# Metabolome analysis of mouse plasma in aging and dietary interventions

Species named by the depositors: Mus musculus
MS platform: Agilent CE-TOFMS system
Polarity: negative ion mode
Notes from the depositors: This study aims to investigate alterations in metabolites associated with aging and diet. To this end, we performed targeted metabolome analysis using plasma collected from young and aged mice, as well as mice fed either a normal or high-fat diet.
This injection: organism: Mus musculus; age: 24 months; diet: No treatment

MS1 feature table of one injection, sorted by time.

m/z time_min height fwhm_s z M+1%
58.527 2.25 3.0e3 7 - -
118.768 2.26 1.7e3 5 - -
61.190 2.27 2.4e3 7 - -
120.173 2.28 8.0e3 17 - -
60.166 2.28 7.1e3 35 - -
60.184 2.28 7.0e3 21 - -
96.974 2.28 1.6e3 12 - -
119.720 2.29 1.1e4 3 - -
118.533 2.29 2.0e3 5 - -
60.501 2.30 4.1e3 6 - -
61.601 2.30 1.7e3 3 - -
58.776 2.31 4.4e3 7 - -
61.108 2.31 2.7e3 7 - -
121.343 2.31 2.2e3 8 - -
118.882 2.31 1.7e3 9 - -
118.204 2.33 2.2e3 7 - -
60.130 2.34 8.8e3 8 - -
59.941 2.34 7.9e3 3 - -
118.711 2.35 1.8e3 3 - -
59.891 2.36 8.7e3 5 - -
121.426 2.36 2.1e3 7 - -
121.573 2.36 1.8e3 6 - -
92.190 2.37 4.6e3 12 - -
61.090 2.37 3.3e3 21 - -
59.983 2.38 1.4e4 35 - -
120.472 2.38 4.3e3 5 - -
194.989 2.38 1.8e3 3 - -
60.424 2.39 4.7e3 7 - -
58.718 2.39 4.1e3 5 - -
89.024 2.39 1.6e3 26 - -
121.246 2.40 2.4e3 7 - -
61.300 2.40 2.1e3 6 - -
134.044 2.43 2.2e3 11 - -
120.830 2.44 3.0e3 7 - -
60.850 2.44 2.6e3 3 - -
60.094 2.45 1.0e4 9 - -
92.162 2.45 5.0e3 8 - -
60.782 2.45 2.9e3 13 - -
61.610 2.45 1.8e3 9 - -
194.984 2.46 1.9e3 8 - -
61.204 2.47 2.4e3 5 - -
194.989 2.47 1.8e3 7 - -
91.034 2.47 1.6e3 11 - -
61.719 2.48 1.5e3 4 - -
121.368 2.49 2.2e3 4 - -
117.991 2.49 1.9e3 10 - -
61.090 2.50 3.1e3 7 - -
106.022 2.50 2.2e3 41 - -
121.150 2.51 2.8e3 5 - -
61.163 2.53 2.6e3 8 - -
92.571 2.54 1.5e3 7 - -
60.700 2.55 3.3e3 5 - -
61.272 2.56 2.2e3 5 - -
60.166 2.58 7.5e3 23 - -
60.184 2.58 6.8e3 25 - -
123.989 2.61 2.3e3 5 - -
120.173 2.63 7.8e3 5 - -
120.275 2.63 5.5e3 5 - -
121.368 2.63 2.2e3 5 - -
121.471 2.63 1.9e3 3 - -
118.971 2.63 1.8e3 4 - -
96.974 2.63 1.5e3 13 - -
92.133 2.64 9.4e3 19 - -
92.162 2.64 4.9e3 5 - -
61.464 2.64 1.9e3 6 - -
59.680 2.65 1.3e4 7 - -
58.816 2.65 4.2e3 5 - -
61.245 2.65 2.4e3 5 - -
118.009 2.65 1.8e3 4 - -
682.023 2.66 1.7e3 14 - -
96.969 2.66 1.6e3 5 - -
120.396 2.67 5.1e3 5 - -
121.336 2.67 2.0e3 5 - -
61.592 2.67 1.7e3 4 - -
119.689 2.68 1.3e4 5 - -
60.541 2.68 4.0e3 6 - -
61.199 2.68 2.3e3 6 - -
121.715 2.68 1.5e3 9 - -
92.191 2.69 4.2e3 4 - -
122.036 2.69 2.8e3 4 - -
194.984 2.69 1.8e3 18 - -
121.586 2.69 1.7e3 5 - -
121.740 2.69 1.5e3 5 - -
121.689 2.69 1.5e3 5 - -
119.835 2.70 8.6e3 7 - -
60.514 2.70 4.0e3 7 - -
92.425 2.70 2.6e3 5 - -
61.391 2.70 2.0e3 3 - -
682.030 2.70 1.5e3 6 - -
121.779 2.70 1.5e3 4 - -
61.163 2.72 2.5e3 13 - -
121.920 2.72 1.5e3 10 - -
62.104 2.72 1.4e3 10 - -
60.239 2.74 6.0e3 11 - -
58.594 2.74 3.5e3 14 - -
60.963 2.74 2.6e3 5 - -
121.805 2.74 1.5e3 10 - -
118.249 2.75 2.2e3 5 - -
118.274 2.75 1.9e3 4 - -
118.794 2.75 1.7e3 6 - -
92.132 2.77 9.2e3 7 - -
58.892 2.78 4.2e3 4 - -
137.048 2.78 2.3e3 138 - -
120.556 2.82 3.8e3 3 - -
120.824 2.82 2.8e3 5 - -
123.993 2.82 2.2e3 13 - -
118.495 2.82 1.8e3 5 - -
60.609 2.83 3.6e3 7 - -
121.413 2.84 2.0e3 6 - -
118.388 2.84 1.9e3 8 - -
61.099 2.85 3.3e3 5 - -
96.969 2.85 1.6e3 7 - -
118.882 2.86 1.8e3 5 - -
60.682 2.88 3.2e3 6 - -
59.761 2.90 1.1e4 8 - -
61.546 2.90 1.7e3 4 - -
60.093 2.92 1.0e4 18 - -
106.025 2.92 1.8e3 9 - -
120.830 2.93 2.8e3 9 - -
92.532 2.93 1.6e3 7 - -
60.166 2.94 7.1e3 13 - -
60.582 2.94 3.6e3 6 - -
60.881 2.94 2.6e3 9 - -
118.768 2.94 1.8e3 7 - -
59.743 2.95 1.1e4 8 - -
61.445 2.95 1.8e3 8 - -
682.023 2.95 1.8e3 17 - -
58.812 2.96 4.3e3 8 - -
58.524 2.96 2.8e3 6 - -
92.560 2.99 1.6e3 8 - -
61.719 2.99 1.6e3 7 - -
121.304 3.00 2.2e3 7 - -
61.090 3.02 3.2e3 7 - -
122.036 3.03 2.8e3 10 3 41
121.612 3.03 1.7e3 5 - -
61.350 3.04 2.0e3 9 - -
120.306 3.06 5.4e3 9 - -
118.046 3.06 1.9e3 4 - -
123.994 3.07 2.1e3 13 - -
61.879 3.07 1.5e3 9 - -
92.133 3.08 9.3e3 13 - -
60.248 3.08 5.9e3 5 - -
120.351 3.08 4.9e3 5 - -
58.972 3.08 4.3e3 9 - -
58.665 3.08 4.0e3 7 - -
92.264 3.08 3.2e3 5 - -
118.882 3.08 1.8e3 7 - -
91.036 3.08 1.7e3 4 - -
60.093 3.09 1.0e4 3 - -
60.419 3.09 4.5e3 5 - -
194.984 3.09 2.1e3 8 - -
61.436 3.09 1.9e3 5 - -
58.937 3.10 4.6e3 6 - -
60.895 3.10 2.6e3 10 - -
58.497 3.10 2.3e3 4 - -
120.613 3.12 3.6e3 5 - -
120.639 3.12 3.5e3 7 - -
119.714 3.13 1.3e4 6 - -
134.044 3.14 2.4e3 31 - -
123.988 3.15 2.1e3 5 - -
96.974 3.15 1.9e3 19 - -
61.770 3.15 1.6e3 7 - -
120.536 3.16 4.0e3 4 - -
61.090 3.17 3.2e3 20 - -
92.358 3.23 2.7e3 5 - -
58.901 3.24 4.1e3 17 - -
120.843 3.25 2.9e3 4 - -
123.993 3.25 2.0e3 5 - -
106.025 3.25 1.8e3 6 - -
58.660 3.26 4.1e3 5 - -
60.207 3.27 6.7e3 7 - -
60.184 3.27 6.6e3 11 - -
120.434 3.29 4.8e3 5 - -
120.498 3.29 4.3e3 5 - -
58.812 3.29 4.0e3 5 - -
118.161 3.29 2.3e3 9 - -
77.027 3.29 1.8e3 4 - -
121.285 3.31 2.2e3 6 - -
118.927 3.31 1.7e3 6 - -
118.851 3.31 1.7e3 5 - -
120.920 3.32 2.8e3 4 - -
58.602 3.33 3.8e3 6 - -
121.368 3.33 2.2e3 6 - -
106.022 3.33 1.9e3 11 - -
121.227 3.34 2.3e3 7 - -
61.199 3.35 2.4e3 3 - -
682.021 3.35 1.8e3 27 - -
120.409 3.36 4.5e3 6 - -
92.147 3.37 9.0e3 7 - -
121.554 3.39 1.9e3 10 - -
60.492 3.41 3.9e3 3 - -
91.035 3.41 2.2e3 8 - -
118.603 3.41 2.0e3 7 - -
61.377 3.43 2.0e3 5 - -
60.130 3.44 9.3e3 11 - -
92.133 3.44 9.2e3 5 - -
60.392 3.44 4.8e3 4 - -
60.682 3.45 3.3e3 4 - -
62.024 3.45 2.6e3 3 - -
120.243 3.47 6.0e3 7 - -
